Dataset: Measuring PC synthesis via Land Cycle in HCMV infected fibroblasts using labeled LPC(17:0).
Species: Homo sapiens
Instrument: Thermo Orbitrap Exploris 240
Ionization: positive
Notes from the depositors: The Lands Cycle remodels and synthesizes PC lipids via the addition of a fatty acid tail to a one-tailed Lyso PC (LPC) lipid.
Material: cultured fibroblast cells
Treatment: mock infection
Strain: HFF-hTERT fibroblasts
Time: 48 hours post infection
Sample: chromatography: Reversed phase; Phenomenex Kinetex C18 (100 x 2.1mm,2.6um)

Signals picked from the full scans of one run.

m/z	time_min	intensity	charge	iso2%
483.4084	4.59	5.2e4	-	-
524.3345	4.61	4.8e5	-	-
253.0681	4.61	1.2e5	-	-
251.0467	4.61	1.2e5	-	-
226.0446	4.61	1.1e5	-	-
630.4782	4.61	8.4e4	-	-
608.3920	4.62	3.6e5	1	-
225.0368	4.62	1.7e5	-	-
377.3261	4.62	1.7e5	1	-
547.3587	4.62	9.9e4	-	-
291.0813	4.62	8.7e4	-	-
319.2842	4.62	8.6e4	-	-
258.2701	4.62	8.4e4	-	-
270.0991	4.62	6.3e4	-	-
595.3798	4.62	5.3e4	-	-
213.0369	4.63	4.9e5	-	-
606.3762	4.63	9.5e4	-	-
388.3421	4.63	8.7e4	-	-
360.3746	4.63	6.1e4	-	-
527.3867	4.65	2.3e5	1	-
505.3117	4.65	1.8e5	-	-
501.3710	4.65	9.3e4	-	-
341.3049	4.65	6.5e4	-	-
364.2928	4.65	6.1e4	-	-
554.3237	4.65	5.9e4	-	-
623.3162	4.66	1.2e5	1	-
525.3379	4.66	1.1e5	-	-
275.2579	4.66	8.7e4	-	-
288.9218	4.66	7.9e4	-	-
295.2242	4.66	5.8e4	-	-
212.0290	4.66	5.3e4	-	-
583.3240	4.68	1.5e5	1	-
649.4265	4.68	1.1e5	-	-
635.4109	4.68	1.0e5	-	-
344.3158	4.68	8.1e4	-	-
601.3345	4.68	5.9e4	-	-
314.3417	4.69	2.9e5	-	-
554.2852	4.69	1.5e5	-	-
576.2668	4.69	9.6e4	-	-
257.2263	4.69	6.9e4	-	-
240.0603	4.69	6.4e4	-	-
645.2982	4.69	5.6e4	-	-
574.2877	4.69	5.4e4	-	-
523.3587	4.70	5.4e5	1	-
352.3209	4.70	2.6e5	1	-
239.0525	4.70	8.0e4	-	-
443.2615	4.70	7.0e4	-	-
374.3028	4.70	5.6e4	-	-
419.3156	4.70	5.5e4	-	-
303.2317	4.72	2.2e5	1	-
620.3918	4.72	2.1e5	1	-
532.3032	4.72	2.1e5	1	-
414.3578	4.72	2.0e5	1	-
574.3500	4.72	1.8e5	1	-
394.3527	4.72	1.8e5	-	-
552.3060	4.72	1.3e5	-	-
271.1061	4.72	1.1e5	-	-
457.2770	4.72	8.9e4	-	-
232.0756	4.72	8.4e4	-	-
430.3890	4.72	8.1e4	-	-
379.2379	4.72	5.1e4	-	-
634.4074	4.73	2.7e5	-	-
530.3240	4.73	2.3e5	-	-
250.0862	4.73	1.1e5	-	-
642.3421	4.73	8.1e4	-	-
355.0698	4.73	7.8e4	-	-
835.2375	4.74	5.5e4	-	-
367.2843	4.76	1.4e5	-	-
552.2674	4.76	1.1e5	-	-
389.3051	4.76	1.0e5	-	-
243.1743	4.76	7.6e4	-	-
285.2212	4.77	4.1e5	1	-
508.3032	4.77	2.7e5	1	-
530.2852	4.77	1.8e5	-	-
710.4596	4.77	1.1e5	-	-
518.3237	4.79	1.4e5	1	-
531.3272	4.79	8.6e4	-	-
667.4700	4.79	8.1e4	-	-
462.4152	4.80	1.7e5	1	-
540.3060	4.80	9.6e4	1	-
325.1586	4.80	8.9e4	-	-
599.4076	4.80	6.7e4	-	-
636.4232	4.81	2.2e5	1	-
613.4231	4.81	1.5e5	-	-
506.3240	4.81	8.9e4	-	-
646.4073	4.81	8.4e4	-	-
333.2998	4.81	7.3e4	-	-
377.3050	4.81	6.7e4	-	-
263.2368	4.83	7.0e4	-	-
662.4387	4.84	5.8e5	1	8
548.3708	4.84	1.2e5	1	-
400.3785	4.84	8.3e4	-	-
353.3049	4.84	5.4e4	-	-
299.2579	4.84	5.1e4	-	-
355.2817	4.85	1.4e5	-	-
475.2968	4.85	1.1e5	-	-
661.4912	4.85	1.0e5	1	-
494.3242	4.85	9.1e4	-	-
699.4627	4.85	8.7e4	-	-
312.2896	4.85	8.1e4	-	-
702.3993	4.85	7.4e4	-	-
614.4263	4.85	6.6e4	-	-
498.3787	4.85	5.6e4	-	-
327.2893	4.85	5.4e4	-	-
468.3082	4.87	1.5e5	1	-
666.4337	4.87	1.5e5	-	-
536.3623	4.87	9.8e4	-	-
258.2700	4.87	7.7e4	-	-
278.2113	4.87	7.2e4	-	-
668.4734	4.87	6.2e4	-	-
339.2504	4.87	5.7e4	-	-
516.3058	4.87	5.5e4	-	-
673.3428	4.87	5.4e4	-	-
538.3502	4.88	1.1e5	-	-
716.5513	4.88	1.0e5	-	-
622.3460	4.88	6.0e4	-	-
760.5771	4.88	5.1e4	-	-
698.4596	4.90	2.5e5	-	-
280.2633	4.90	1.8e5	1	-
599.3387	4.90	1.5e5	1	-
490.2903	4.90	1.1e5	-	-
512.2723	4.90	7.3e4	-	-
558.3186	4.90	7.0e4	-	-
497.3693	4.90	6.0e4	-	-
672.5252	4.91	1.7e5	1	-
627.4388	4.91	1.5e5	1	-
541.3829	4.91	1.0e5	-	-
568.3629	4.91	7.2e4	-	-
459.4154	4.91	7.1e4	-	-
427.1726	4.91	6.2e4	-	-
651.3788	4.91	6.2e4	-	-
553.3425	4.91	5.7e4	-	-
546.3188	4.91	5.1e4	-	-
605.3557	4.92	2.0e5	1	-
237.2212	4.92	1.5e5	-	-
699.2551	4.92	1.0e5	-	-
621.3207	4.92	8.4e4	-	-
595.3272	4.92	7.4e4	-	-
267.2294	4.92	5.9e4	-	-
704.4470	4.92	5.3e4	-	-
401.3413	4.92	5.0e4	-	-
497.3756	4.94	2.1e5	-	-
628.4990	4.94	1.7e5	1	-
660.4232	4.94	1.3e5	1	-
390.3134	4.94	1.2e5	-	-
500.3944	4.94	1.1e5	1	-
480.3447	4.94	8.7e4	-	-
655.4701	4.94	8.4e4	-	-
219.2107	4.94	7.6e4	-	-
556.3968	4.94	6.9e4	-	-
543.3813	4.94	6.7e4	-	-
518.2589	4.94	6.5e4	-	-
672.4214	4.94	6.5e4	-	-
686.4378	4.94	5.1e4	-	-
576.3654	4.94	5.0e4	-	-
287.2368	4.95	2.3e5	1	-
725.4787	4.95	1.1e5	-	-
623.4108	4.95	8.7e4	-	-
268.2634	4.95	7.3e4	-	-
519.2614	4.95	6.5e4	-	-
625.2360	4.95	5.6e4	1	-
513.3528	4.95	5.1e4	-	-
381.2974	4.96	1.2e5	-	-
664.4543	4.96	1.0e5	-	-
641.4543	4.96	1.0e5	-	-
327.2293	4.96	9.6e4	-	-
482.3604	4.96	8.7e4	-	-
300.2896	4.96	6.7e4	-	-
409.1620	4.96	5.0e4	-	-
259.2419	4.98	5.6e5	1	-
427.3029	4.98	1.8e5	1	-
681.4855	4.98	1.4e5	-	-
406.3679	4.98	9.3e4	-	-
554.1756	4.98	8.0e4	-	-
387.3104	4.98	7.7e4	-	-
667.4788	4.98	7.2e4	2	-
724.4752	4.99	2.2e5	-	-
271.2055	4.99	1.7e5	-	-
584.4729	4.99	1.5e5	1	-
679.4172	4.99	1.3e5	-	-
371.1011	4.99	9.8e4	-	-
324.3259	4.99	5.7e4	-	-
606.4126	4.99	5.5e4	-	-
674.4619	5.00	5.9e5	1	-
645.4654	5.00	1.8e5	-	-
576.3033	5.00	1.5e5	-	-
700.4574	5.00	1.3e5	-	-
654.4335	5.00	1.2e5	1	-
428.3733	5.00	8.6e4	-	-
257.2607	5.00	8.0e4	-	-
278.2453	5.02	5.1e5	-	-
532.3395	5.02	4.7e5	1	-
554.3214	5.02	3.4e5	1	-
511.5196	5.02	2.0e5	1	-
540.4469	5.02	1.6e5	1	-
536.3710	5.02	1.1e5	-	-
758.5553	5.02	8.2e4	1	-
645.9672	5.02	6.3e4	-	-
497.2790	5.02	5.8e4	-	-
391.3207	5.03	2.2e5	1	-
400.3593	5.03	1.5e5	1	-
623.4523	5.03	1.3e5	2	-
682.4889	5.03	5.8e4	-	-
654.3315	5.05	4.0e5	1	-
738.4252	5.05	2.0e5	1	-
601.4394	5.05	1.5e5	-	-
496.4206	5.05	1.1e5	-	-
694.4647	5.05	1.0e5	-	-
574.3864	5.05	8.8e4	-	-
356.3522	5.05	7.9e4	-	-
427.3893	5.05	6.9e4	-	-
616.5417	5.05	6.4e4	-	-
359.2168	5.05	6.3e4	-	-
675.5070	5.05	5.1e4	-	-
579.4262	5.06	1.2e5	2	-
551.3708	5.06	1.1e5	-	-
279.2486	5.06	9.8e4	-	-
659.2869	5.06	7.2e4	-	-
326.3417	5.07	1.3e5	-	-
326.3053	5.07	1.2e5	-	-
674.4384	5.07	1.1e5	1	-
508.3761	5.07	1.1e5	-	-
653.4547	5.07	9.0e4	-	-
580.3605	5.07	5.7e4	-	-
724.4098	5.07	5.3e4	-	-
531.4447	5.09	6.1e5	1	-
536.4001	5.09	3.0e5	1	-
336.3260	5.09	2.2e5	1	-
376.3185	5.09	1.5e5	-	-
717.5066	5.09	1.1e5	-	-
394.2926	5.09	9.1e4	-	-
557.4130	5.09	6.4e4	-	-
508.3397	5.10	1.4e5	1	-
712.4754	5.10	1.1e5	1	-
668.4493	5.10	6.4e4	-	-
483.3273	5.10	6.0e4	-	-
354.3366	5.11	2.4e5	-	-
526.2880	5.11	8.1e4	-	-
372.3107	5.11	8.1e4	-	-
381.2611	5.11	7.8e4	-	-
367.3205	5.11	6.2e4	-	-
622.4074	5.13	2.8e5	-	-
550.3866	5.13	1.7e5	-	-
504.3060	5.13	1.6e5	1	-
421.3096	5.13	1.3e5	-	-
452.3945	5.13	9.5e4	-	-
415.2366	5.13	9.1e4	-	-
455.4569	5.13	8.0e4	-	-
608.5222	5.13	5.7e4	-	-
669.4858	5.14	5.6e5	1	9
401.2445	5.14	4.2e5	-	-
683.5425	5.14	3.6e5	1	-
423.2696	5.14	2.6e5	1	-
357.2806	5.14	2.2e5	1	-
482.3239	5.14	2.2e5	-	-
239.2369	5.14	2.2e5	-	-
560.3345	5.14	1.3e5	-	-
600.5194	5.14	1.3e5	-	-
378.2663	5.14	1.1e5	-	-
458.4010	5.14	8.6e4	-	-
692.4490	5.14	8.4e4	-	-
709.5393	5.14	7.9e4	-	-
572.4881	5.14	7.7e4	-	-
445.2514	5.14	7.4e4	-	-
770.6665	5.14	7.3e4	-	-
686.5728	5.14	7.0e4	-	-
466.2801	5.14	6.8e4	-	-
674.5042	5.14	6.3e4	-	-
636.4593	5.14	5.7e4	-	-
552.3036	5.14	5.6e4	-	-
417.3179	5.14	5.3e4	-	-
379.2626	5.16	6.0e5	1	-
257.2475	5.16	4.3e5	1	-
369.2400	5.16	2.2e5	1	-
397.2732	5.16	1.7e5	-	-
273.2212	5.16	1.5e5	1	-
422.2731	5.16	1.3e5	-	-
441.2801	5.16	1.1e5	-	-
395.2365	5.16	7.0e4	-	-
432.4045	5.16	6.6e4	-	-
467.2765	5.16	6.0e4	-	-
504.4046	5.16	5.6e4	-	-
221.2263	5.16	5.4e4	-	-
337.2712	5.16	5.2e4	-	-
440.2840	5.16	5.0e4	-	-
529.4023	5.17	2.6e5	1	-
209.1172	5.17	2.4e5	-	-
373.3107	5.17	1.5e5	1	80
418.3142	5.17	1.0e5	-	-
398.3345	5.17	7.2e4	-	-
421.2536	5.17	6.7e4	-	-
356.2843	5.17	6.7e4	-	-
416.3541	5.17	6.6e4	-	-
393.2784	5.17	6.2e4	-	-
686.5407	5.17	5.8e4	-	-
265.2525	5.18	2.9e5	1	-
400.2481	5.18	1.1e5	-	-
546.3529	5.18	1.0e5	-	-
434.3393	5.18	8.9e4	-	-
563.5506	5.18	8.8e4	-	-
565.5664	5.18	8.5e4	1	-
752.5065	5.18	7.0e4	1	-
634.5376	5.18	6.5e4	-	-
341.2684	5.18	6.4e4	-	-
437.2185	5.18	6.2e4	-	-
420.2188	5.18	5.7e4	-	-
1020.7756	5.18	5.5e4	-	-
551.3903	5.18	5.4e4	-	-
358.3315	5.18	5.2e4	-	-
304.2609	5.20	3.8e5	1	-
247.2420	5.20	1.3e5	-	-
537.5352	5.20	1.3e5	1	-
273.0909	5.20	1.1e5	-	-
388.3228	5.20	9.7e4	-	-
285.2212	5.20	9.1e4	-	-
702.4698	5.20	8.8e4	-	-
416.3734	5.21	2.3e5	1	-
680.4490	5.21	1.3e5	1	-
642.5146	5.21	1.1e5	-	-
496.3761	5.21	8.8e4	-	-
257.2264	5.21	7.1e4	-	-
682.4649	5.21	6.9e4	1	-
564.4985	5.21	5.8e4	-	-
347.3154	5.21	5.7e4	-	-
372.3472	5.22	2.9e5	1	-
598.4887	5.22	8.7e4	1	-
343.1692	5.22	8.1e4	-	-
275.2368	5.22	5.9e4	-	-
876.6607	5.22	5.1e4	-	-
314.3053	5.24	3.0e5	1	-
556.3370	5.24	6.9e4	-	-
548.4262	5.24	6.1e4	-	-
467.2620	5.24	5.5e4	-	-
709.4840	5.24	5.1e4	-	-
704.4855	5.25	3.4e5	1	13
769.5458	5.25	8.0e4	2	-
534.3554	5.25	7.3e4	-	-
554.4624	5.25	7.1e4	-	-
258.2700	5.27	1.3e5	-	-
660.4681	5.27	8.6e4	-	-
748.0348	5.27	7.9e4	-	-
296.2947	5.27	7.4e4	-	-
303.2892	5.27	6.4e4	-	-
747.5333	5.27	5.3e4	1	-
281.0511	5.28	7.5e4	-	-
286.3102	5.28	7.4e4	-	-
693.4865	5.28	6.6e4	1	-
688.4542	5.28	6.1e4	-	-
708.4806	5.29	1.5e5	-	-
725.5203	5.29	1.1e5	2	-
299.0616	5.29	9.2e4	-	-
726.4911	5.29	6.4e4	1	-
379.2818	5.29	5.8e4	-	-
223.0637	5.29	5.6e4	-	-
391.3419	5.31	3.2e5	1	-
270.2790	5.31	1.7e5	1	-
703.5072	5.31	1.5e5	2	-
703.5378	5.31	9.9e4	1	-
706.4649	5.31	9.1e4	1	-
408.3684	5.31	5.6e4	-	-
510.4363	5.31	5.6e4	-	-
744.5821	5.32	5.5e4	-	-
696.4806	5.33	2.9e5	1	10
681.4944	5.33	1.8e5	2	-
577.4470	5.33	1.0e5	2	-
678.4699	5.35	4.1e5	1	-
659.4810	5.35	2.1e5	2	-
575.3552	5.36	4.1e5	1	-
258.2701	5.36	1.2e5	-	-
439.3205	5.36	1.2e5	1	-
674.4837	5.36	9.5e4	-	-
242.2114	5.36	9.4e4	-	-
597.3371	5.36	9.3e4	-	-
622.5149	5.36	7.4e4	-	-
466.3291	5.36	7.3e4	-	-
383.3131	5.36	5.5e4	-	-
714.4698	5.36	5.1e4	-	-
408.3084	5.37	3.5e5	1	-
654.4936	5.37	3.0e5	1	-
637.4679	5.37	3.0e5	2	-
473.4313	5.37	2.7e5	1	-
628.1944	5.37	2.3e5	1	29
430.3639	5.37	1.6e5	-	-
210.1852	5.37	1.4e5	-	-
228.1957	5.37	1.1e5	-	-
538.3867	5.37	1.1e5	1	-
692.4860	5.37	9.0e4	-	-
774.5357	5.37	8.4e4	-	-
227.2118	5.37	8.3e4	-	-
485.4312	5.37	7.9e4	-	-
424.2825	5.37	7.0e4	-	-
640.4778	5.37	5.5e4	-	-
211.1692	5.37	5.1e4	-	-
615.4549	5.39	3.3e5	2	-
445.3999	5.39	1.8e5	1	-
367.2818	5.39	1.5e5	-	-
606.4680	5.39	1.3e5	2	-
254.2842	5.39	5.6e4	-	-
459.4157	5.39	5.2e4	-	-
209.1536	5.39	5.2e4	-	-
